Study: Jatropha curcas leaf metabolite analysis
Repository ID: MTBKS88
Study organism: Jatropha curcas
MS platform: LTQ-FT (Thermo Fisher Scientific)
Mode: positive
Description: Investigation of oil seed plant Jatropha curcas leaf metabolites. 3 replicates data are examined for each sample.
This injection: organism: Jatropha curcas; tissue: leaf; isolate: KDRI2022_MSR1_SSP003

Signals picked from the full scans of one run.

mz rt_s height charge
376.038 1709 1.8e5 -
308.001 1709 5.5e4 -
380.032 1709 4.9e4 -
379.039 1709 2.5e4 -
235.181 1718 1.0e5 -
376.038 1720 1.6e5 -
449.108 1723 7.2e5 1
449.094 1724 1.3e5 1
235.181 1724 9.4e4 -
533.061 1724 6.2e4 1
919.192 1724 5.2e4 1
897.210 1724 4.5e4 1
224.550 1724 2.5e4 2
377.042 1729 3.2e4 -
308.001 1735 5.2e4 1
376.038 1739 1.6e5 -
235.181 1740 8.4e4 -
376.038 1753 1.8e5 1
380.032 1753 5.0e4 1
379.039 1753 2.4e4 -
309.998 1754 4.5e4 1
380.032 1766 4.8e4 -
469.354 1766 2.1e4 -
376.038 1767 1.8e5 1
308.001 1767 5.6e4 -
379.039 1767 2.5e4 -
814.989 1767 2.2e4 -
235.181 1769 8.4e4 1
376.038 1776 1.4e5 -
235.181 1776 8.6e4 -
309.998 1776 4.5e4 -
308.001 1781 4.8e4 -
380.032 1784 5.9e4 1
469.354 1784 2.9e4 -
379.039 1784 2.8e4 -
235.181 1786 8.4e4 -
377.042 1794 3.4e4 -
235.181 1798 1.1e5 1
610.275 1798 2.2e4 -
271.188 1798 2.1e4 -
816.987 1800 2.3e4 1
308.001 1803 5.3e4 -
376.038 1804 1.9e5 1
379.039 1804 2.5e4 1
609.294 1804 2.3e4 1
235.181 1808 1.1e5 -
309.998 1813 4.5e4 -
235.181 1818 8.6e4 -
379.039 1823 2.2e4 -
665.263 1824 8.8e4 1
660.308 1824 5.1e4 1
625.270 1824 2.6e4 1
379.039 1829 2.3e4 1
376.038 1830 1.7e5 -
552.223 1830 5.2e4 1
309.998 1830 4.3e4 -
434.116 1832 1.0e5 -
216.554 1835 9.1e4 2
216.556 1835 3.5e4 2
433.125 1835 2.2e4 -
433.113 1838 1.8e6 1
433.101 1838 3.8e5 1
433.108 1838 2.5e5 1
235.181 1838 1.1e5 1
887.203 1838 1.0e5 1
517.066 1838 9.2e4 1
216.557 1838 8.7e4 -
380.032 1838 5.6e4 1
865.220 1838 5.0e4 1
668.140 1838 4.2e4 2
216.559 1838 4.2e4 2
1319.308 1838 3.8e4 1
949.173 1838 3.7e4 1
1297.327 1838 3.0e4 1
887.184 1838 2.5e4 1
887.150 1838 2.3e4 1
903.167 1838 2.2e4 1
216.553 1839 9.2e4 2
216.557 1839 4.5e4 2
1041.388 1839 2.4e4 1
235.181 1843 1.0e5 -
487.215 1846 1.6e5 1
482.260 1846 8.5e4 1
376.038 1857 1.6e5 -
235.181 1857 9.5e4 -
380.032 1857 4.8e4 -
379.039 1857 2.4e4 -
469.354 1857 2.2e4 -
617.148 1859 2.7e4 -
595.166 1861 1.2e5 1
308.001 1864 4.0e4 1
517.065 1864 2.3e4 -
455.095 1865 2.5e5 1
216.553 1865 9.9e4 2
1041.388 1867 3.6e4 1
433.113 1868 2.4e6 1
433.101 1868 4.3e5 1
433.108 1868 3.2e5 1
452.087 1868 1.3e5 2
216.557 1868 1.2e5 -
668.140 1868 1.1e5 2
887.183 1868 8.6e4 1
887.149 1868 8.6e4 1
903.167 1868 5.8e4 1
216.558 1868 5.6e4 2
455.081 1868 5.4e4 1
380.032 1868 5.3e4 -
1319.307 1868 4.0e4 1
377.042 1868 3.8e4 1
1335.274 1868 3.8e4 1
415.103 1868 3.2e4 1
1100.248 1868 2.8e4 2
397.092 1868 2.8e4 -
216.551 1868 2.5e4 -
452.073 1868 2.3e4 2
216.560 1868 2.3e4 2
887.203 1869 3.2e5 1
216.553 1869 1.0e5 2
884.194 1869 4.5e4 2
434.123 1869 4.1e4 1
455.102 1869 2.5e4 1
216.555 1871 4.1e4 2
277.060 1871 3.2e4 2
235.181 1872 1.0e5 -
309.998 1872 5.4e4 -
271.188 1872 2.4e4 -
277.061 1874 3.8e4 -
235.181 1883 8.7e4 -
379.039 1884 2.3e4 -
376.038 1891 1.9e5 1
380.032 1891 5.4e4 1
376.029 1891 4.1e4 -
379.039 1891 2.5e4 1
469.354 1891 2.1e4 -
469.354 1901 2.2e4 1
449.108 1908 4.0e4 1
559.243 1911 3.2e4 1
376.038 1913 1.8e5 -
235.181 1913 1.1e5 -
380.032 1913 5.2e4 -
235.177 1913 5.1e4 -
376.038 1933 1.7e5 -
380.032 1934 5.1e4 1
379.039 1934 2.5e4 -
376.038 1940 1.7e5 -
309.998 1940 4.3e4 -
308.001 1943 4.8e4 -
235.181 1948 8.9e4 -
376.038 1955 1.8e5 1
380.032 1955 5.0e4 -
309.998 1955 4.4e4 1
235.181 1956 1.0e5 -
380.032 1963 4.7e4 1
379.039 1966 2.5e4 1
235.181 1975 1.0e5 -
309.998 1978 5.0e4 -
380.032 1989 4.7e4 -
379.038 1991 2.4e4 -
376.038 1993 1.9e5 1
463.218 1998 2.4e4 1
503.210 1999 9.0e4 1
498.255 1999 6.9e4 1
379.039 2001 2.4e4 -
376.038 2004 1.9e5 -
309.998 2004 4.6e4 1
579.149 2009 1.5e5 1
1157.336 2009 7.8e4 1
289.580 2009 3.6e4 -
1179.318 2009 2.7e4 1
704.151 2009 2.4e4 1
579.171 2010 9.0e5 1
601.153 2010 9.3e4 1
380.032 2010 5.3e4 -
289.586 2010 3.7e4 2
309.998 2023 4.9e4 1
380.032 2025 6.1e4 1
377.042 2025 4.0e4 -
376.038 2030 2.0e5 -
380.032 2032 5.5e4 -
469.354 2032 2.8e4 -
377.042 2040 3.7e4 -
379.039 2040 2.5e4 -
309.998 2043 4.3e4 -
814.989 2050 2.6e4 1
379.039 2052 2.4e4 -
235.181 2055 1.0e5 -
380.032 2055 5.9e4 -
308.001 2062 4.1e4 -
309.998 2065 5.3e4 1
235.181 2067 1.3e5 1
380.032 2067 4.7e4 -
377.042 2067 3.7e4 -
271.188 2067 2.4e4 1
433.113 2070 2.6e4 -
235.181 2075 1.0e5 1
380.032 2088 5.0e4 -
377.042 2088 4.3e4 -
308.001 2088 4.0e4 -
235.181 2090 1.2e5 1
810.400 2090 3.5e4 -
